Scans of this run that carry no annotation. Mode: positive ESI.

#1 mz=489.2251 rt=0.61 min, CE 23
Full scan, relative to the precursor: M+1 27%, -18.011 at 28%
489.2251: 100; 55.9685: 8; 400.9854: 7; 158.1821: 7; 92.8768: 7; 338.2723: 7; 421.7455: 7; 222.8894: 7; 133.0576: 7

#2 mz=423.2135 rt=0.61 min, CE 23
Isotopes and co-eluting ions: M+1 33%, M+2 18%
423.2140: 100; 119.1599: 9; 388.2444: 9; 64.9240: 8; 305.2357: 8; 60.0053: 8; 139.1855: 7; 179.7902: 7; 207.1961: 7; 305.2596: 7

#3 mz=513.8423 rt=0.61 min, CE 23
162.0523: 100; 398.6736: 89; 300.7182: 80; 288.2178: 79; 317.1954: 79

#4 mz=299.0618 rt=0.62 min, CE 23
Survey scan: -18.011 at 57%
299.0630: 100; 286.7939: 67; 177.9430: 67; 193.2428: 66; 189.8568: 63; 58.0347: 63; 62.0331: 61; 130.1111: 59; 229.8580: 57

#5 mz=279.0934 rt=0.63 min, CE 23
279.0941: 100; 197.0479: 32; 123.1169: 28; 196.9626: 28; 172.1394: 25

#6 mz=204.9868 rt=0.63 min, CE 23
204.9870: 100; 88.9782: 12; 106.8738: 10; 149.0573: 9

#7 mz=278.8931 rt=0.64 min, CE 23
215.0528: 100; 107.9592: 99; 112.9332: 91; 113.0252: 85

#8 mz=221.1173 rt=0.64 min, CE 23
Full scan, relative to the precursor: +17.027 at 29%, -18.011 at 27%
221.1173: 100; 90.9767: 27; 77.9315: 6; 148.0492: 6; 141.9894: 6

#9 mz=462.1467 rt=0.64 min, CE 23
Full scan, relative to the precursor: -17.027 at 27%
122.9913: 100; 276.2632: 90; 65.9953: 87; 84.1051: 86

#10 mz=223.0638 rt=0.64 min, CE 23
223.0635: 100; 202.0656: 31; 190.8413: 21; 114.9589: 20; 57.0109: 20; 102.0218: 19; 77.9175: 18; 93.8627: 18; 129.9677: 17; 51.9832: 17; 126.0342: 17

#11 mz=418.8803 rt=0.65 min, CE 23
108.0555: 100; 387.9465: 99; 299.1608: 94; 177.2044: 85; 98.0446: 84; 217.9518: 83

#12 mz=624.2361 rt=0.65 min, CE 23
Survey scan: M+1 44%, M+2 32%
239.0945: 100; 614.0231: 70; 115.0920: 70; 200.2150: 69; 138.0246: 65; 177.8630: 63; 216.0293: 62

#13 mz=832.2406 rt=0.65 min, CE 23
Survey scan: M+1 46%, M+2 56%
355.0702: 100; 299.0622: 34; 239.0949: 32; 429.0893: 23; 359.0284: 15; 281.0519: 14; 358.9838: 13; 415.0374: 12; 221.0845: 12; 669.2380: 10; 244.1469: 10; 218.7661: 9; 226.9277: 9; 503.1019: 9; 121.1047: 8

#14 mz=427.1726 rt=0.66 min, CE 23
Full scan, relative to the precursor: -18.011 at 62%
427.1717: 100; 420.3666: 23; 322.3836: 22; 65.0395: 20

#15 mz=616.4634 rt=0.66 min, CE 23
288.1059: 100; 585.7258: 90; 607.1455: 87; 400.3453: 80; 123.0537: 78

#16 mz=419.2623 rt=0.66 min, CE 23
100.2326: 100; 94.5801: 90; 67.7097: 82; 71.7478: 79; 142.2144: 77; 123.6619: 77; 50.2520: 76; 100.1642: 75; 280.3711: 74; 105.7158: 73; 108.8004: 73; 89.2944: 73

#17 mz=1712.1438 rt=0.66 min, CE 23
1240.8187: 100; 326.4551: 98; 287.9830: 97; 1440.8175: 97; 1070.5560: 93; 310.5108: 88; 678.2563: 87; 169.7296: 80; 170.6751: 79; 278.5951: 73

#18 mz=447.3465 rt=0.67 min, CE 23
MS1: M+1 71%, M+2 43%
150.9394: 100; 273.0671: 96; 221.1989: 89; 97.9464: 82; 338.7844: 82; 210.9546: 74

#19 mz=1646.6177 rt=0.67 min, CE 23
1554.9242: 100; 900.4716: 83; 1006.3230: 76; 843.2309: 75; 290.0909: 71; 601.0764: 67; 177.1609: 65; 232.1986: 64

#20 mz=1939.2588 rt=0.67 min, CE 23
1764.7460: 100; 160.4553: 94; 1231.2944: 88; 571.3908: 88; 211.6522: 83; 403.3448: 81; 1297.2241: 80; 286.9910: 79; 608.8201: 79; 722.5951: 79; 436.6898: 77; 596.0844: 77

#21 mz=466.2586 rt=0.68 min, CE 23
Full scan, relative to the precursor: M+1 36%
387.9406: 100; 155.4733: 100; 50.6998: 99; 423.0182: 96; 181.6038: 93; 89.2492: 89; 70.6898: 88; 63.4079: 78

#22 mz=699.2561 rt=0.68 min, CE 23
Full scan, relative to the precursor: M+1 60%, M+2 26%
222.0856: 100; 228.9352: 99; 307.3008: 95; 107.9669: 94; 171.9753: 93; 173.1035: 90; 294.7581: 87; 691.5523: 86; 233.8620: 81

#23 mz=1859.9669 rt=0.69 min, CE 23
755.7443: 100; 1275.4070: 92; 152.3190: 90; 809.3856: 90; 510.7457: 87; 1194.6777: 83; 151.2135: 81; 618.4973: 81; 256.0443: 76; 164.0634: 76

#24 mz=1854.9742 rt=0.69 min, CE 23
666.3044: 100; 322.6218: 100; 196.0796: 96; 1683.7094: 95; 948.5504: 93; 1676.9755: 89; 532.2534: 89; 371.0708: 88

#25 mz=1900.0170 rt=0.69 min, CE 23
986.0583: 100; 1683.3420: 99; 344.5139: 97; 285.9773: 94; 161.8168: 91; 313.1050: 90; 711.3828: 87; 427.6657: 87; 270.4054: 86; 472.0992: 85; 188.8235: 85; 152.3105: 85; 164.9138: 82

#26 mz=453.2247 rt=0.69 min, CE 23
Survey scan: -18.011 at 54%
453.2244: 100; 59.0104: 34; 144.8940: 29; 53.9067: 28; 79.0424: 28; 60.9792: 26; 69.9705: 26; 77.8853: 26; 172.9202: 25

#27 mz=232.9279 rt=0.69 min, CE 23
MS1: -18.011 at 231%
52.3890: 100; 59.7580: 96; 50.2206: 90; 58.8855: 87; 52.8511: 86; 57.3240: 85; 117.8214: 83; 208.4137: 83; 205.4790: 82; 57.6371: 82; 56.8922: 81; 118.6247: 80; 56.1344: 80; 61.2854: 79

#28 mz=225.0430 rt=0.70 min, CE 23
225.0432: 100; 210.9008: 41; 115.0887: 38; 110.9892: 37; 65.8906: 36; 81.8974: 36; 154.1533: 36; 164.1330: 36

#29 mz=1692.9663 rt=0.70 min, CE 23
1567.1403: 100; 964.1520: 87; 435.2326: 84; 440.2400: 83; 243.7533: 81; 352.4188: 80; 181.4993: 76; 626.5806: 75; 341.9392: 71; 152.1114: 70; 280.1908: 68; 268.1896: 62

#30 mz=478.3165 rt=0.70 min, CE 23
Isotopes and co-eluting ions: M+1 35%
375.6536: 100; 335.0483: 100; 98.0340: 88; 460.9087: 85; 124.1495: 84; 145.9559: 81

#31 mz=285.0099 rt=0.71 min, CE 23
226.1030: 100; 265.7903: 99; 246.1336: 91; 190.9193: 88; 92.9248: 80; 69.9581: 72; 203.0704: 72

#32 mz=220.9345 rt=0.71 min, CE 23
90.9767: 100; 193.1225: 24; 51.9865: 24

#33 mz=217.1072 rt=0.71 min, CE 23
217.1064: 100; 155.0704: 38; 147.0369: 26; 62.0448: 26; 187.8206: 24; 186.1202: 22; 58.8985: 22; 75.9636: 21; 93.0383: 20

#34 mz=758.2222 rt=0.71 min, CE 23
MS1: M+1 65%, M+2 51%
299.0615: 100; 429.0882: 69; 503.1068: 55; 359.0285: 44; 415.0373: 43; 355.0696: 43; 281.0515: 29; 239.0942: 22; 221.0848: 17; 341.0184: 12; 149.0450: 8; 758.2246: 8; 225.0428: 7; 167.0554: 7; 295.1031: 7; 655.1505: 5; 361.8103: 5; 692.8340: 4; 149.9341: 4; 313.1139: 4; 208.1770: 4; 123.0733: 4; 337.9694: 4

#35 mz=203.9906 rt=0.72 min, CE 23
203.9906: 100; 88.9782: 20; 76.9241: 19; 80.0341: 18

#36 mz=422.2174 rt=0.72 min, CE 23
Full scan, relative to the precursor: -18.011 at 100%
77.9763: 100; 191.8228: 84; 143.0835: 82; 51.9036: 82

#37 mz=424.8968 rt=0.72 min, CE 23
202.0655: 100; 79.9939: 63; 365.1940: 60; 242.1694: 60; 384.4547: 56

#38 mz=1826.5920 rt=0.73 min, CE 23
367.8262: 100; 228.3241: 99; 206.5797: 96; 205.8222: 93; 199.1561: 92; 481.5681: 92; 213.5776: 83

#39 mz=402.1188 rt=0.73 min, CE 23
52.9224: 100; 86.1930: 98; 258.0105: 92; 143.7083: 87; 300.3270: 84; 52.5429: 82; 170.6734: 82; 164.3780: 80; 180.4388: 76; 99.7447: 75

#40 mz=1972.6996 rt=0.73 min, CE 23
202.0887: 100; 185.9042: 69; 301.8675: 60; 213.6042: 59; 226.1792: 53; 327.0302: 52; 201.6655: 52

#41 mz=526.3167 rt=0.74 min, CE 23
479.8012: 100; 443.2762: 97; 172.1848: 96; 140.9332: 91; 93.0039: 90; 137.0319: 85; 341.9893: 82; 80.0072: 81; 172.9008: 81; 179.1404: 81; 168.0315: 81; 464.1586: 81; 129.9696: 75

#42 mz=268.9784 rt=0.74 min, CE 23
202.0888: 100; 202.0657: 95; 165.0461: 60; 87.9214: 58; 59.9590: 54; 69.8792: 51

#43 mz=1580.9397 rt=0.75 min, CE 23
1064.2587: 100; 1399.6486: 95; 784.2009: 95; 1096.4125: 94; 515.8649: 90; 1357.2031: 83; 159.9172: 83; 858.9016: 80; 469.9686: 80; 630.3768: 78; 163.6808: 73; 152.8859: 70

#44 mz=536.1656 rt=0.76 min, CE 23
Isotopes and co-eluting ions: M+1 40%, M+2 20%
299.0620: 100; 281.0514: 31; 415.0364: 30; 503.1096: 29; 171.8830: 29; 511.5187: 24; 90.0204: 23; 292.2131: 23; 94.9624: 23; 103.0751: 22; 128.0630: 21

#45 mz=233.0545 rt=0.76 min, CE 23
233.0547: 100; 88.9781: 35; 63.9335: 16; 219.9498: 14

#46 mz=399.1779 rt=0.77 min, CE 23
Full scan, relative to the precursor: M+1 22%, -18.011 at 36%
399.1778: 100; 338.3653: 3; 328.8419: 3; 114.8587: 3; 130.0029: 3

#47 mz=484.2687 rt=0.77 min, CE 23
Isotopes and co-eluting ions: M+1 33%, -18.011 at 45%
484.2755: 100; 402.2213: 52; 71.3272: 46; 66.2990: 46; 70.6921: 46; 56.2925: 43; 232.8840: 43

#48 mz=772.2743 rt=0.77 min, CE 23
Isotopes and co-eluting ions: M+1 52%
107.9669: 100; 131.8523: 73; 85.8850: 73; 315.6837: 72; 411.3522: 70; 369.1220: 68; 131.9781: 67; 148.1032: 65; 223.8129: 62; 126.8767: 62

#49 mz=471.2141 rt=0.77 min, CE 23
471.2153: 100; 425.0861: 19; 213.0148: 19; 190.8780: 18; 430.1742: 18; 55.8918: 18; 52.0313: 17; 208.0369: 17; 76.0619: 15

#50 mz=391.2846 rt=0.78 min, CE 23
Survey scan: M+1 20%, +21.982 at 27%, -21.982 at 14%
240.9523: 100; 82.9530: 98; 122.7506: 91; 51.1717: 89; 243.4825: 88; 65.6014: 85; 77.9795: 84; 75.4179: 84; 57.3621: 83; 62.4018: 79; 74.6814: 75

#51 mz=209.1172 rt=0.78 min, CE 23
209.1172: 100; 135.0804: 82

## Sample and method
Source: Homo sapiens
Mass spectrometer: Thermo Orbitrap Exploris 240
Study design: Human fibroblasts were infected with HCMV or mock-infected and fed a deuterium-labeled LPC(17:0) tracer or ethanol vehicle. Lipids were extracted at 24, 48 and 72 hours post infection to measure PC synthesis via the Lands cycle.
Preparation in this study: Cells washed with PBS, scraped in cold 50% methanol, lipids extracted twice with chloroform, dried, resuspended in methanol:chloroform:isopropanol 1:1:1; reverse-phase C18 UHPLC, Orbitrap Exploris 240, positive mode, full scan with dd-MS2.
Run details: material: cultured fibroblast cells; time: 48 hours post infection; strain: HFF-hTERT fibroblasts; treatment: HCMV infection (TB40/E-GFP)
Study: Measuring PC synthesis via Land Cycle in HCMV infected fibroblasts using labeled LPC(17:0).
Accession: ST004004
